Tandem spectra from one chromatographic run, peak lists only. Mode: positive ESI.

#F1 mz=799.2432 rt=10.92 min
strong (>30%): 799.242
weak (<5%): 123.048 750.208 750.544 750.874 795.578

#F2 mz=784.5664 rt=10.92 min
strong (>30%): 784.566
weak (<5%): 123.046 137.063 706.179 706.517 721.191 735.532 735.864 736.200 736.540 765.217 765.299 765.547 766.036 766.285 766.535 766.783 781.567

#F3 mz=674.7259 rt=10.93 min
strong (>30%): 674.726
medium (5-30%): 181.092 671.627
weak (<5%): 123.048 137.063 183.068 193.093 195.108 197.086 207.109 209.087 226.961 237.120 267.131 295.163 313.177 329.170 385.199 613.578 663.474 671.473 672.629

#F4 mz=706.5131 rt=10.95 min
strong (>30%): 706.513
weak (<5%): 674.722 685.983 686.233 686.826 687.167

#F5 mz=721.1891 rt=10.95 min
strong (>30%): 721.189
weak (<5%): 685.470 685.730 706.507 706.758 717.517 717.761 718.017 718.265 718.506 718.755 719.007 719.260

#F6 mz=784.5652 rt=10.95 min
strong (>30%): 784.565
weak (<5%): 123.048 720.852 735.534 735.867 736.198 765.047 765.551 766.284 766.541 766.788 781.564

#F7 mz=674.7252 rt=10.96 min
strong (>30%): 674.725
medium (5-30%): 671.619
weak (<5%): 123.047 137.062 181.091 193.092 195.109 197.085 200.961 209.086 226.960 237.119 255.131 295.165 329.169 613.574 641.698 641.955 663.467 663.718 671.475 672.627

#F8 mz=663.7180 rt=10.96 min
strong (>30%): 663.718
medium (5-30%): 495.288 551.352
weak (<5%): 123.049 137.063 183.071 193.090 197.086 209.086 211.102 226.961 237.119 255.132 295.161 329.169 439.220 496.290 552.351 607.418 608.423 648.464 660.221

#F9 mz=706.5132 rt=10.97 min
strong (>30%): 706.178 706.513 706.848
weak (<5%): 705.505 705.840 706.757 707.006

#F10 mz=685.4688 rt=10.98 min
strong (>30%): 685.466
weak (<5%): 123.047 181.092 329.174 652.709

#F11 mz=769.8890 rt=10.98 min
strong (>30%): 769.890
weak (<5%): 226.960 706.178 706.848 720.849 721.188 721.523 721.855 722.191 733.265 733.514 754.287 754.539 755.030 755.280 755.531 766.287 766.536 766.785 767.036 767.544

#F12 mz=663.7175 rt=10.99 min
strong (>30%): 495.286 663.717
medium (5-30%): 439.221 496.291 551.354 552.358 607.417 608.418
weak (<5%): 123.048 137.063 181.090 195.105 197.088 226.961 329.171 383.162 440.226 497.288 648.219 652.457 661.369 661.545

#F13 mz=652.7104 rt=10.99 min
strong (>30%): 652.709
medium (5-30%): 123.045
weak (<5%): 137.062 179.076 181.092 193.091 195.106 197.089 209.088 223.102 226.963 237.120 251.134 329.167 341.171 349.211 353.180 636.955 637.211 637.460 649.212 649.456

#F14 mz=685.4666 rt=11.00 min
strong (>30%): 685.466
weak (<5%): 255.132 652.461 683.624

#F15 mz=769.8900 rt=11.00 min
strong (>30%): 769.889
weak (<5%): 137.063 226.960 706.177 706.510 720.859 721.189 721.521 721.857 733.266 754.289 755.277 755.531 766.288 766.538 766.792

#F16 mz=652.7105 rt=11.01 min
strong (>30%): 652.712
medium (5-30%): 123.047
weak (<5%): 158.970 179.073 193.089 195.108 197.086 209.088 211.103 235.138 237.119 255.131 277.152 295.165 311.161 313.173 329.167 636.954 637.458 637.714 649.214 649.467

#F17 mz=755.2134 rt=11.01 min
strong (>30%): 755.213
medium (5-30%): 706.178 706.514 706.846
weak (<5%): 123.047 181.090 193.091 685.470 707.184 707.519 722.259 722.506 735.531 735.862 736.199 736.524 743.515 752.556 753.537

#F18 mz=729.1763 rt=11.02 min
strong (>30%): 685.465 686.469 706.179 706.513 706.847
medium (5-30%): 687.473 707.181 707.516 725.524 725.860 726.196
weak (<5%): 707.849 711.501

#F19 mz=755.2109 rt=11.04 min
strong (>30%): 755.212
medium (5-30%): 706.511
weak (<5%): 706.177 706.846 707.180 707.514 722.003 722.254 722.505 751.542 752.548

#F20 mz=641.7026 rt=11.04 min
strong (>30%): 641.703
medium (5-30%): 123.047
weak (<5%): 137.063 177.097 179.073 181.091 195.107 197.087 209.085 221.123 237.120 253.152 255.128 265.116 267.130 279.164 295.164 325.178 329.169 638.205 639.370 639.428

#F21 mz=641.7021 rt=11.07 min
strong (>30%): 641.703
medium (5-30%): 123.047
weak (<5%): 137.062 179.075 181.089 197.086 200.958 209.085 221.126 223.103 237.121 253.115 255.132 279.163 295.162 323.161 329.167 369.202 638.214 639.347 639.380 639.438

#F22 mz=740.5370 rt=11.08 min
strong (>30%): 740.537
weak (<5%): 123.046 137.062 181.091 195.106 385.197 700.239 700.497 710.997 711.503 720.854 721.191 721.523 721.771 721.858 722.010 722.255 722.509 722.756 723.013 737.532 738.529

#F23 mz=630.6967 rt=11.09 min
strong (>30%): 630.696
medium (5-30%): 123.047 181.091 195.105 197.085 226.961 255.130 329.171
weak (<5%): 137.063 158.972 179.074 183.068 209.085 211.102 221.123 237.118 253.117 311.160 313.176 627.439 627.559 627.585

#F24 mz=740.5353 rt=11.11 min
strong (>30%): 740.536
weak (<5%): 123.047 137.062 699.994 700.239 720.853 721.188 721.523 722.008 722.256 722.504 722.756 723.010 737.529 738.530

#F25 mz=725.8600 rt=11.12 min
strong (>30%): 725.859
medium (5-30%): 685.462 706.176 706.510 706.846 722.256 722.507 722.757
weak (<5%): 123.047 181.092 686.468 688.984 689.234 707.180 707.513 710.998 711.248 711.500 711.752 722.006 723.009 723.253

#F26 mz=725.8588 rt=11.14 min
strong (>30%): 725.859
medium (5-30%): 706.177 706.509
weak (<5%): 123.046 197.087 685.464 686.467 687.469 689.233 689.485 706.846 707.177 707.513 710.997 711.247 711.495 711.747 722.007 722.257 722.506 722.757 723.003

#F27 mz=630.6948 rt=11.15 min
strong (>30%): 630.694
medium (5-30%): 123.046 181.090 197.086 226.960 329.170
weak (<5%): 121.068 137.063 177.096 195.107 209.083 211.104 223.103 235.139 237.119 255.128 295.162 311.159 313.173 341.173 385.201 627.534

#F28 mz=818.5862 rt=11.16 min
strong (>30%): 818.587
weak (<5%): 123.047 137.062 195.110 197.086 209.085 311.155 725.852 740.205 769.554 769.887 770.229 802.063 804.247 815.590 816.098 816.560

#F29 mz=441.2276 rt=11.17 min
strong (>30%): 123.046 181.090 195.106 209.086 237.116 251.133 255.129 439.249
medium (5-30%): 121.067 137.061 165.057 177.097 179.075 183.070 193.089 197.086 223.104 235.141 237.155 295.162 311.156 441.230

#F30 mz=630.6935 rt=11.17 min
strong (>30%): 630.695
medium (5-30%): 123.046 137.065 181.090 195.104 197.085 209.086 226.960 251.134 255.131 329.171
weak (<5%): 158.971 193.094 211.103 223.101 237.116 253.114 253.151 295.163 311.158 627.590 628.605

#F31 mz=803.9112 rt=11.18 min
strong (>30%): 803.911
weak (<5%): 123.047 197.086 237.121 255.132 385.203 725.521 725.865 754.874 755.212 755.550 755.877 800.558 801.453 801.566 801.820 802.070 802.319

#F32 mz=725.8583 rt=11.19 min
strong (>30%): 725.858
weak (<5%): 685.464 686.466 706.174 706.514 711.495 722.255 722.506 722.756

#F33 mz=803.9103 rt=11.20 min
strong (>30%): 803.910
weak (<5%): 123.046 209.087 725.524 725.861 726.189 754.876 755.209 755.547 801.444 801.566 801.818 802.065 802.320

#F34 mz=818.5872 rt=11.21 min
strong (>30%): 818.586
weak (<5%): 123.048 137.062 181.090 195.104 209.087 226.960 443.239 725.854 726.524 740.204 740.538 774.227 774.555 774.889 816.573

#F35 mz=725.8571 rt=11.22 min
strong (>30%): 725.857
weak (<5%): 685.460 686.462 722.251 722.502

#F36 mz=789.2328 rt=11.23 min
strong (>30%): 789.233
weak (<5%): 123.046 137.063 226.962 237.118 725.521 725.861 740.199 740.536 740.865 741.200 769.543 769.789 770.035 770.287 785.551 786.070 786.568 787.062 787.563

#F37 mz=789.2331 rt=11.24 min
strong (>30%): 789.233
weak (<5%): 123.046 725.519 725.855 726.197 740.197 740.533 740.868 741.198 741.531 769.786 785.696 786.556 787.717

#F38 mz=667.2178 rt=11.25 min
strong (>30%): 667.218
medium (5-30%): 123.047
weak (<5%): 137.063 158.968 179.073 181.091 193.089 195.106 197.084 221.125 226.958 237.117 251.133 253.115 255.133 295.163 309.176 329.170 365.204 381.204 663.713 665.457

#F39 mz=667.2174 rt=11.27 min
strong (>30%): 667.216
medium (5-30%): 123.047
weak (<5%): 137.062 179.074 181.090 193.092 195.106 197.085 209.086 223.100 226.959 237.119 251.133 255.128 311.305 323.161 325.174 329.172 367.187 651.715 655.959 663.712

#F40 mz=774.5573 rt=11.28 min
strong (>30%): 774.556
medium (5-30%): 725.522 725.856 726.192
weak (<5%): 123.046 195.108 226.960 397.194 726.530 726.862 736.762 737.011 754.282 754.535 755.540 758.522 758.779 759.026 759.276 759.531 771.531

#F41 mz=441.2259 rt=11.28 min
strong (>30%): 123.046 181.090 209.086 237.119 255.128
medium (5-30%): 137.062 177.096 179.076 183.067 193.090 195.107 197.084 197.122 211.099 221.122 235.138 251.132 253.114 267.128 295.164 311.158 439.243

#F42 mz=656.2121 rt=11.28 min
strong (>30%): 656.211
medium (5-30%): 123.046
weak (<5%): 137.063 179.073 181.091 193.092 195.107 197.085 209.085 223.100 237.116 239.098 251.136 253.115 255.131 271.124 279.128 295.161 311.158 329.168 341.168 369.200

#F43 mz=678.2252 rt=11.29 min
strong (>30%): 678.224
medium (5-30%): 123.046 181.089
weak (<5%): 137.062 179.073 193.089 195.106 197.086 200.964 209.086 223.101 255.129 297.140 313.175 329.168 337.171 341.168 369.202 645.453 662.472 666.962 675.431

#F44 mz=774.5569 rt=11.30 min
strong (>30%): 774.556
medium (5-30%): 725.520 725.856 726.191
weak (<5%): 123.046 181.091 195.106 197.087 209.086 226.960 385.191 726.524 726.864 737.012 737.518 754.873 758.526 758.777 759.026 759.279 771.529 772.555

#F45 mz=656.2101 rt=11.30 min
strong (>30%): 656.209
medium (5-30%): 123.046
weak (<5%): 137.061 159.043 179.072 181.090 193.088 195.106 197.085 207.103 209.087 235.139 237.117 251.133 253.114 255.131 309.144 311.154 313.175 329.168 653.373 653.411

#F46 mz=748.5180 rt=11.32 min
strong (>30%): 725.521 725.857 726.191 726.525 744.870 745.204 745.538
medium (5-30%): 726.859 745.874 746.206 746.539
weak (<5%): 123.046 727.190 732.020 732.270 732.520 736.514 736.762 748.525

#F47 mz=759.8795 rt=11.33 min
strong (>30%): 759.880
weak (<5%): 123.046 193.092 197.085 226.958 237.118 255.129 311.158 725.503 725.758 726.008 740.201 740.531 740.860 743.291 743.526 747.776 748.271 757.544 757.785 758.041 758.281

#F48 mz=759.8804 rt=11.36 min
strong (>30%): 759.879
weak (<5%): 123.046 137.063 181.090 195.105 197.083 209.084 251.133 725.758 726.001 726.262 740.195 740.533 740.863 743.274 743.524 747.768 756.536 757.537 757.791 758.042 758.274

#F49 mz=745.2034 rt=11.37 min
strong (>30%): 745.203
medium (5-30%): 725.521 725.853 726.189 726.521
weak (<5%): 123.047 137.061 181.089 226.959 329.171 714.996 725.754 726.006 726.252 726.759 726.859 741.533 741.688 743.028 743.274 743.522 743.651

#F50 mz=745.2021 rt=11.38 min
strong (>30%): 745.202
medium (5-30%): 725.518 725.853
weak (<5%): 123.046 181.090 195.106 253.113 703.747 714.748 725.755 726.005 726.191 726.257 726.521 726.857 743.026 743.276 743.528 743.649

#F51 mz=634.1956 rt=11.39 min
strong (>30%): 634.193
medium (5-30%): 123.045 137.063 158.970 226.958 255.128 329.168
weak (<5%): 179.074 181.089 193.090 195.107 197.083 209.086 211.101 235.140 237.117 269.147 309.179 330.169 351.193 631.358 631.456

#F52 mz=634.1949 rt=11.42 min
strong (>30%): 634.194
medium (5-30%): 123.045 181.089 226.959 329.168
weak (<5%): 137.059 158.970 179.073 193.090 195.108 197.084 209.084 237.118 237.152 239.133 255.129 277.149 295.162 369.198 631.380 631.434 632.473

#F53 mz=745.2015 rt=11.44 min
strong (>30%): 745.201
weak (<5%): 123.045 725.514 725.752 725.854 726.004 726.185 726.254 743.025 743.271 743.523

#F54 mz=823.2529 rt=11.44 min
strong (>30%): 823.253
weak (<5%): 123.045 137.063 197.081 209.085 226.958 253.110 255.130 311.158 744.867 745.197 745.530 759.879 760.206 774.225 774.553 774.881 775.225 806.053 806.307 820.577 821.474

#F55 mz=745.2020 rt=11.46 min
strong (>30%): 745.201
weak (<5%): 725.516 726.006 743.270 743.525

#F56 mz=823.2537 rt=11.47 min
strong (>30%): 823.253
weak (<5%): 123.045 197.085 209.082 459.233 744.876 745.200 745.533 759.877 774.221 774.550 774.888 775.226 803.564 819.576 820.075 821.428

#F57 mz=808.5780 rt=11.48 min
strong (>30%): 808.577
medium (5-30%): 759.878
weak (<5%): 123.046 179.074 181.088 226.959 329.167 744.862 745.201 745.537 745.858 759.541 760.210 760.544 760.881 789.234 791.056 806.050 806.306 806.558 806.805 806.969

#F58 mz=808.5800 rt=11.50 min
strong (>30%): 808.579
weak (<5%): 123.045 137.062 181.089 197.085 211.099 226.959 253.113 744.868 745.204 745.549 759.542 759.877 760.213 760.545 760.882 791.049 791.303 795.796 805.435 806.562 806.811

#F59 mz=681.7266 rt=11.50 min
strong (>30%): 681.727
medium (5-30%): 123.045 679.480
weak (<5%): 137.063 181.090 193.090 195.105 197.085 209.086 223.100 237.116 251.137 253.114 269.145 309.180 323.157 329.168 341.170 383.216 645.200 662.719 670.464

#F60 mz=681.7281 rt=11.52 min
strong (>30%): 681.728
medium (5-30%): 123.045 181.089 679.480
weak (<5%): 137.062 179.075 193.090 197.086 209.087 221.122 223.102 235.137 237.117 253.110 255.128 311.159 323.157 329.170 662.468 662.981 670.477 678.477

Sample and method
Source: Mus musculus
Mass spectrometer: maXis
Preparation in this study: Fecal samples extracted with methanol; C18 reversed-phase UHPLC, Bruker maXis Impact, positive polarity LC-MS/MS.
Extract: methanol
Method: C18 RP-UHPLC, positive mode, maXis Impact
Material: feces
Dataset: SEED Mouse Fecal
Keywords: mouse, fecal, SEED
